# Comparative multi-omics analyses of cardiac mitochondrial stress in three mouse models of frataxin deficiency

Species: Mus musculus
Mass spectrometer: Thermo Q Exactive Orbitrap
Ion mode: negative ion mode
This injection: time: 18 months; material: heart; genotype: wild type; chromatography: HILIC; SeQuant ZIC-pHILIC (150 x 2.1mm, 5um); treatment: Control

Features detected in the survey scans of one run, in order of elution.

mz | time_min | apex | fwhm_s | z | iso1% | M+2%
130.999 | 18.82 | 8.9e4 | 20 | - | - | -
203.031 | 18.82 | 7.7e4 | 23 | - | - | -
101.983 | 18.82 | 7.5e4 | 5 | - | - | -
158.021 | 18.82 | 7.3e4 | 22 | - | - | -
190.036 | 18.82 | 7.1e4 | 19 | - | - | -
164.020 | 18.82 | 6.2e4 | 18 | - | - | -
176.020 | 18.82 | 5.8e4 | 10 | - | - | -
150.017 | 18.82 | 5.0e4 | 16 | - | - | -
83.033 | 18.82 | 4.8e4 | 5 | - | - | -
128.994 | 18.82 | 4.2e4 | 5 | - | - | -
242.042 | 18.84 | 7.6e4 | 25 | - | - | -
100.988 | 18.86 | 1.1e5 | 25 | - | - | -
96.057 | 18.86 | 6.6e4 | 19 | - | - | -
92.014 | 18.86 | 4.6e4 | 11 | - | - | -
271.069 | 18.88 | 5.6e4 | 14 | - | - | -
218.042 | 18.88 | 5.1e4 | 17 | - | - | -
180.053 | 18.88 | 4.2e4 | 22 | - | - | -
145.963 | 18.88 | 3.9e4 | 19 | - | - | -
215.042 | 18.90 | 1.0e5 | 30 | - | - | -
98.001 | 18.90 | 8.8e4 | 14 | - | - | -
145.025 | 18.92 | 2.2e5 | 25 | - | - | -
124.004 | 18.92 | 2.0e5 | 9 | - | - | -
71.014 | 18.92 | 1.2e5 | 24 | - | - | -
158.009 | 18.92 | 1.1e5 | 25 | - | - | -
199.036 | 18.92 | 1.0e5 | 25 | - | - | -
136.999 | 18.92 | 8.6e4 | 23 | - | - | -
170.021 | 18.92 | 7.8e4 | 19 | - | - | -
229.058 | 18.92 | 6.7e4 | 23 | - | - | -
252.074 | 18.92 | 5.7e4 | 11 | - | - | -
216.062 | 18.92 | 5.7e4 | 11 | - | - | -
161.020 | 18.92 | 5.3e4 | 13 | - | - | -
141.019 | 18.92 | 5.0e4 | 13 | - | - | -
141.042 | 18.92 | 5.0e4 | 19 | - | - | -
87.028 | 18.92 | 4.4e4 | 11 | - | - | -
97.988 | 18.92 | 4.2e4 | 13 | - | - | -
127.999 | 18.94 | 2.4e5 | 20 | - | - | -
115.999 | 18.94 | 1.5e5 | 23 | - | - | -
217.046 | 18.94 | 9.8e4 | 24 | - | - | -
173.020 | 18.94 | 8.6e4 | 20 | - | - | -
204.026 | 18.94 | 6.0e4 | 23 | - | - | -
230.042 | 18.94 | 5.4e4 | 24 | - | - | -
145.015 | 18.94 | 5.3e4 | 16 | - | - | -
260.052 | 18.94 | 5.2e4 | 22 | - | - | -
167.010 | 18.97 | 6.3e4 | 19 | - | - | -
113.996 | 18.97 | 6.1e4 | 15 | - | - | -
86.001 | 18.99 | 7.9e4 | 18 | - | - | -
143.071 | 18.99 | 4.0e4 | 9 | - | - | -
236.971 | 19.03 | 6.9e4 | 23 | - | - | -
98.028 | 19.03 | 6.1e4 | 6 | - | - | -
154.034 | 19.03 | 6.1e4 | 16 | - | - | -
229.046 | 19.03 | 5.2e4 | 23 | - | - | -
142.014 | 19.05 | 2.8e5 | 25 | - | - | -
156.030 | 19.05 | 2.7e5 | 25 | - | - | -
155.010 | 19.05 | 1.7e5 | 25 | - | - | -
146.046 | 19.05 | 1.7e5 | 25 | - | - | -
128.010 | 19.05 | 1.7e5 | 24 | - | - | -
154.015 | 19.05 | 1.0e5 | 24 | - | - | -
139.999 | 19.05 | 9.0e4 | 24 | - | - | -
181.026 | 19.05 | 8.9e4 | 23 | - | - | -
253.058 | 19.05 | 8.8e4 | 29 | - | - | -
185.020 | 19.05 | 8.8e4 | 19 | - | - | -
140.010 | 19.05 | 8.2e4 | 23 | - | - | -
269.053 | 19.05 | 7.2e4 | 24 | - | - | -
86.000 | 19.05 | 7.0e4 | 30 | - | - | -
272.052 | 19.05 | 6.2e4 | 18 | - | - | -
83.001 | 19.07 | 2.9e5 | 25 | - | - | -
103.015 | 19.07 | 2.6e5 | 11 | - | - | -
124.004 | 19.07 | 2.1e5 | 11 | - | - | -
80.002 | 19.07 | 1.8e5 | 24 | - | - | -
184.036 | 19.07 | 1.6e5 | 24 | - | - | -
228.063 | 19.07 | 1.3e5 | 24 | - | - | -
214.047 | 19.07 | 1.1e5 | 23 | - | - | -
201.052 | 19.07 | 1.1e5 | 25 | - | - | -
147.041 | 19.07 | 1.0e5 | 29 | - | - | -
133.025 | 19.07 | 9.8e4 | 19 | - | - | -
189.052 | 19.07 | 9.5e4 | 21 | - | - | -
256.058 | 19.07 | 9.2e4 | 24 | - | - | -
112.988 | 19.07 | 8.1e4 | 25 | - | - | -
186.041 | 19.07 | 7.5e4 | 20 | - | - | -
283.068 | 19.07 | 6.6e4 | 27 | - | - | -
198.052 | 19.09 | 2.6e5 | 19 | - | - | -
183.041 | 19.09 | 2.5e5 | 24 | - | - | -
100.999 | 19.09 | 2.1e5 | 24 | - | - | -
210.052 | 19.09 | 2.0e5 | 20 | - | - | -
212.068 | 19.09 | 1.8e5 | 13 | - | - | -
122.000 | 19.09 | 1.7e5 | 24 | - | - | -
186.052 | 19.09 | 1.7e5 | 13 | - | - | -
118.005 | 19.09 | 1.6e5 | 14 | - | - | -
104.035 | 19.09 | 1.6e5 | 11 | - | - | -
178.026 | 19.09 | 1.4e5 | 24 | - | - | -
163.026 | 19.09 | 1.4e5 | 13 | - | - | -
196.036 | 19.09 | 1.3e5 | 30 | - | - | -
226.047 | 19.09 | 1.3e5 | 20 | - | - | -
181.037 | 19.09 | 1.2e5 | 20 | - | - | -
172.036 | 19.09 | 1.2e5 | 24 | - | - | -
112.028 | 19.09 | 1.2e5 | 24 | - | - | -
121.016 | 19.09 | 1.0e5 | 21 | - | - | -
208.036 | 19.09 | 1.0e5 | 11 | - | - | -
152.010 | 19.09 | 8.5e4 | 25 | - | - | -
195.041 | 19.09 | 7.9e4 | 25 | - | - | -
199.047 | 19.09 | 6.3e4 | 23 | - | - | -
168.030 | 19.09 | 6.0e4 | 18 | - | - | -
159.041 | 19.11 | 2.7e5 | 24 | - | - | -
207.052 | 19.11 | 2.6e5 | 20 | - | - | -
192.041 | 19.11 | 2.5e5 | 13 | - | - | -
195.052 | 19.11 | 2.4e5 | 11 | - | - | -
90.010 | 19.11 | 2.4e5 | 14 | - | - | -
112.015 | 19.11 | 2.3e5 | 24 | - | - | -
114.031 | 19.11 | 2.1e5 | 11 | - | - | -
185.057 | 19.11 | 2.1e5 | 20 | - | - | -
109.015 | 19.11 | 1.8e5 | 11 | - | - | -
151.026 | 19.11 | 1.7e5 | 13 | - | - | -
158.057 | 19.11 | 1.7e5 | 11 | - | - | -
173.057 | 19.11 | 1.6e5 | 20 | - | - | -
158.046 | 19.11 | 1.6e5 | 24 | - | - | -
179.046 | 19.11 | 1.5e5 | 13 | - | - | -
122.044 | 19.11 | 1.5e5 | 13 | - | - | -
115.023 | 19.11 | 1.4e5 | 25 | - | - | -
193.037 | 19.11 | 1.4e5 | 20 | - | - | -
126.056 | 19.11 | 1.4e5 | 15 | - | - | -
237.063 | 19.11 | 1.4e5 | 19 | - | - | -
165.050 | 19.11 | 1.3e5 | 9 | - | - | -
200.068 | 19.11 | 1.3e5 | 11 | - | - | -
211.084 | 19.11 | 1.3e5 | 9 | - | - | -
183.052 | 19.11 | 1.3e5 | 20 | - | - | -
114.056 | 19.11 | 1.2e5 | 24 | - | - | -
105.009 | 19.11 | 1.1e5 | 11 | - | - | -
106.005 | 19.11 | 1.1e5 | 11 | - | - | -
225.063 | 19.11 | 1.1e5 | 19 | - | - | -
83.022 | 19.11 | 1.0e5 | 10 | - | - | -
211.047 | 19.11 | 1.0e5 | 19 | - | - | -
154.051 | 19.11 | 9.9e4 | 11 | - | - | -
170.046 | 19.11 | 8.9e4 | 26 | - | - | -
103.018 | 19.11 | 8.9e4 | 23 | - | - | -
89.014 | 19.11 | 8.9e4 | 13 | - | - | -
267.073 | 19.11 | 8.8e4 | 23 | - | - | -
234.063 | 19.11 | 8.8e4 | 20 | - | - | -
223.047 | 19.11 | 8.3e4 | 9 | - | - | -
244.057 | 19.11 | 7.9e4 | 25 | - | - | -
110.000 | 19.11 | 7.7e4 | 21 | - | - | -
140.023 | 19.11 | 7.1e4 | 16 | - | - | -
172.073 | 19.11 | 7.0e4 | 23 | - | - | -
130.051 | 19.13 | 2.9e5 | 24 | - | - | -
80.025 | 19.13 | 2.7e5 | 10 | - | - | -
123.031 | 19.13 | 2.4e5 | 23 | - | - | -
84.020 | 19.13 | 2.3e5 | 25 | - | - | -
96.020 | 19.13 | 2.3e5 | 24 | - | - | -
181.062 | 19.13 | 2.3e5 | 10 | - | - | -
94.041 | 19.13 | 2.2e5 | 13 | - | - | -
79.030 | 19.13 | 1.8e5 | 10 | - | - | -
187.072 | 19.13 | 1.4e5 | 10 | - | - | -
248.079 | 19.13 | 1.3e5 | 7 | - | - | -
174.041 | 19.13 | 1.3e5 | 24 | - | - | -
224.068 | 19.13 | 1.3e5 | 20 | - | - | -
96.057 | 19.13 | 1.3e5 | 9 | - | - | -
172.958 | 19.13 | 1.2e5 | 14 | - | - | -
116.072 | 19.13 | 1.1e5 | 24 | - | - | -
101.983 | 19.13 | 1.1e5 | 20 | - | - | -
236.079 | 19.13 | 1.0e5 | 10 | - | - | -
164.066 | 19.13 | 1.0e5 | 9 | - | - | -
222.063 | 19.13 | 1.0e5 | 10 | - | - | -
176.066 | 19.13 | 1.0e5 | 11 | - | - | -
239.078 | 19.13 | 9.8e4 | 21 | - | - | -
84.022 | 19.13 | 9.5e4 | 14 | - | - | -
120.028 | 19.13 | 8.2e4 | 13 | - | - | -
139.071 | 19.13 | 8.0e4 | 7 | - | - | -
87.045 | 19.13 | 6.6e4 | 26 | - | - | -
134.000 | 19.13 | 6.4e4 | 25 | - | - | -
238.058 | 19.13 | 5.9e4 | 20 | - | - | -
121.030 | 19.15 | 1.7e5 | 11 | - | - | -
217.003 | 19.15 | 1.7e5 | 25 | - | - | -
140.054 | 19.15 | 1.3e5 | 9 | - | - | -
144.041 | 19.15 | 1.2e5 | 13 | - | - | -
85.029 | 19.15 | 1.2e5 | 24 | - | - | -
136.040 | 19.15 | 1.2e5 | 11 | - | - | -
143.035 | 19.15 | 1.1e5 | 24 | - | - | -
213.063 | 19.15 | 9.4e4 | 19 | - | - | -
107.061 | 19.15 | 9.3e4 | 9 | - | - | -
81.009 | 19.15 | 7.6e4 | 18 | - | - | -
151.040 | 19.15 | 6.9e4 | 24 | - | - | -
146.025 | 19.15 | 6.3e4 | 14 | - | - | -
147.031 | 19.17 | 2.9e5 | 20 | - | - | -
81.046 | 19.17 | 2.9e5 | 10 | - | - | -
142.051 | 19.17 | 2.9e5 | 23 | - | - | -
138.020 | 19.17 | 2.5e5 | 24 | - | - | -
183.077 | 19.17 | 2.3e5 | 10 | - | - | -
113.024 | 19.17 | 1.6e5 | 21 | - | - | -
147.056 | 19.17 | 1.5e5 | 7 | - | - | -
219.052 | 19.17 | 1.5e5 | 11 | - | - | -
197.057 | 19.17 | 1.4e5 | 20 | - | - | -
77.014 | 19.17 | 1.3e5 | 13 | - | - | -
124.028 | 19.17 | 1.3e5 | 24 | - | - | -
127.004 | 19.17 | 1.1e5 | 24 | - | - | -
222.052 | 19.17 | 1.0e5 | 20 | - | - | -
92.014 | 19.17 | 1.0e5 | 6 | - | - | -
139.034 | 19.17 | 1.0e5 | 20 | - | - | -
264.074 | 19.17 | 9.3e4 | 11 | - | - | -
204.041 | 19.17 | 8.7e4 | 11 | - | - | -
215.010 | 19.17 | 8.1e4 | 11 | - | - | -
111.039 | 19.17 | 7.0e4 | 20 | - | - | -
246.063 | 19.17 | 6.8e4 | 11 | - | - | -
156.067 | 19.17 | 6.2e4 | 24 | - | - | -
